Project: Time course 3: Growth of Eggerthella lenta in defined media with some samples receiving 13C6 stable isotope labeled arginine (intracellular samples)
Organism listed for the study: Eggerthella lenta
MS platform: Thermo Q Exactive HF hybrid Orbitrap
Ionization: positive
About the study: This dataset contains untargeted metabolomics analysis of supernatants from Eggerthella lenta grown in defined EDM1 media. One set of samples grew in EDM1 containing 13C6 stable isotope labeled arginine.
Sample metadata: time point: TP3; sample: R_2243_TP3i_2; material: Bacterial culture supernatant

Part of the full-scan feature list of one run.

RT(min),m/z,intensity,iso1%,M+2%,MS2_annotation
8.02,100.0759,1.8e6,-,-,
8.02,132.0770,1.6e6,4,-,
8.03,90.0551,7.7e5,4,-,
8.08,72.0809,9.2e5,-,-,
8.09,158.0272,6.3e6,-,-,
8.09,77.0389,7.0e5,-,-,
8.19,74.0602,2.5e6,5,-,
8.19,214.1020,8.9e5,-,-,
8.19,120.0657,4.2e7,5,1,C4H10NO3+
8.19,115.0868,6.7e5,-,-,C5H11N2O+
8.20,120.0657,4.1e7,5,1,C4H10NO3+
8.20,102.0551,6.3e6,5,-,
8.20,158.0272,6.2e6,-,-,
8.20,74.0602,4.0e6,3,-,
8.20,142.0477,1.2e6,6,-,
8.21,203.1142,1.0e6,8,-,C7H15N4O3+
8.29,157.1702,3.2e6,8,-,
8.31,214.0803,1.5e6,-,-,
8.31,77.0389,7.4e5,7,-,
8.32,158.0272,6.6e6,-,-,
8.32,116.0708,1.5e6,-,-,
8.33,175.1080,1.5e6,8,-,
8.35,120.0657,9.6e5,-,-,
8.37,77.0389,7.1e5,-,-,
8.42,319.1140,7.4e5,13,-,C12H19N2O8+
8.46,214.0850,1.8e6,-,-,
8.47,77.0389,7.7e5,6,-,
8.52,218.1250,2.6e6,8,-,C7H16N5O3+
8.53,147.0765,2.5e7,6,1,Glutamine; C5H10N2O3 [M+H]+
8.53,130.0500,1.3e7,5,1,
8.53,84.0445,1.8e6,6,-,
8.53,169.0586,1.4e6,6,-,
8.57,214.1019,1.0e6,-,-,
8.58,60.0446,1.5e6,4,-,
8.58,88.0394,8.6e5,-,-,
8.58,258.1103,8.3e5,10,-,C8H21NO6P+
8.59,118.0653,3.5e6,-,-,
8.60,106.0500,1.4e7,2,-,C3H7NO3 [M+H]+
8.60,116.0707,1.6e6,-,-,C5H9NO2 [M+H]+
8.60,72.0809,7.5e5,-,-,
8.62,77.0389,7.0e5,-,-,
8.63,214.0993,1.2e6,-,-,
8.64,116.0708,1.3e6,-,-,C5H9NO2 [M+H]+
8.65,77.0389,7.4e5,6,-,
8.70,102.0551,7.7e5,-,-,
8.71,148.0606,2.1e7,6,1,glutamic acid; C5H9NO4 [M+H]+
8.71,130.0501,4.4e6,5,-,
8.71,84.0445,2.1e6,4,-,C4H6NO+
8.73,237.1601,2.1e6,14,-,C13H21N2O2+
8.73,115.0867,1.0e6,-,-,C5H11N2O+
8.73,77.0389,7.2e5,-,-,
8.75,72.0809,7.3e5,-,-,
8.76,70.0652,2.0e6,4,-,
8.77,176.1030,2.9e8,6,1,
8.77,159.0765,1.1e8,6,1,C6H11N2O3+
8.77,351.1991,1.5e7,12,2,C12H27N6O6+
8.77,113.0710,7.9e6,5,-,
8.77,116.0707,3.4e6,5,-,
8.77,177.1004,2.8e6,5,-,
8.77,114.0551,1.3e6,6,-,C5H8NO2+
8.77,160.0739,7.1e5,-,-,
8.77,158.0926,6.5e5,14,-,
8.78,115.0867,3.0e6,4,-,
8.81,198.0852,8.4e6,6,-,
8.81,373.1810,1.8e6,15,-,C12H26N6NaO6+
8.81,214.0601,9.6e5,-,-,
8.81,116.0708,2.0e6,-,-,
8.86,158.0272,7.1e6,-,-,
8.86,214.0995,1.0e6,-,-,
8.86,77.0389,7.5e5,-,-,
8.88,365.1059,1.1e6,14,3,
8.90,214.0850,1.5e6,-,-,
8.93,118.0653,3.8e6,-,-,
8.97,158.0271,6.8e6,-,-,
8.97,77.0389,7.6e5,7,-,
8.98,72.0809,8.1e5,5,-,
8.98,103.1231,7.0e5,6,-,C5H15N2+
9.01,214.0850,2.0e6,-,-,
9.01,116.0708,1.5e6,-,-,C5H9NO2 [M+H]+
9.10,116.0707,1.2e6,-,-,
9.10,77.0389,7.6e5,-,-,
9.12,158.0271,7.0e6,-,-,
9.13,352.0635,1.8e6,12,9,C11H18N3O6S2+
9.16,115.0867,6.6e5,-,-,C5H11N2O+
9.20,77.0389,7.5e5,-,-,
9.26,158.0271,7.0e6,-,-,
9.26,141.0006,3.1e6,-,-,
9.26,98.9843,1.0e6,-,-,
9.32,116.0707,1.1e6,-,-,C5H10NO2+
9.40,100.0758,2.2e6,-,-,
9.41,156.0769,1.7e7,6,-,histidine; C6H9N3O2 [M+H]+
9.41,110.0714,1.6e6,4,-,C5H8N3+
9.41,77.0389,8.3e5,-,-,
9.42,181.1392,3.2e6,-,-,
9.42,175.1602,7.4e5,-,-,
9.44,214.0993,1.2e6,-,-,
9.45,175.1190,4.6e8,7,-,Arginine; C6H14N4O2 [M+H]+
9.45,349.2310,8.9e6,12,1,C12H29N8O4+
9.45,176.1164,6.3e6,5,-,
9.45,158.0927,1.6e6,4,-,
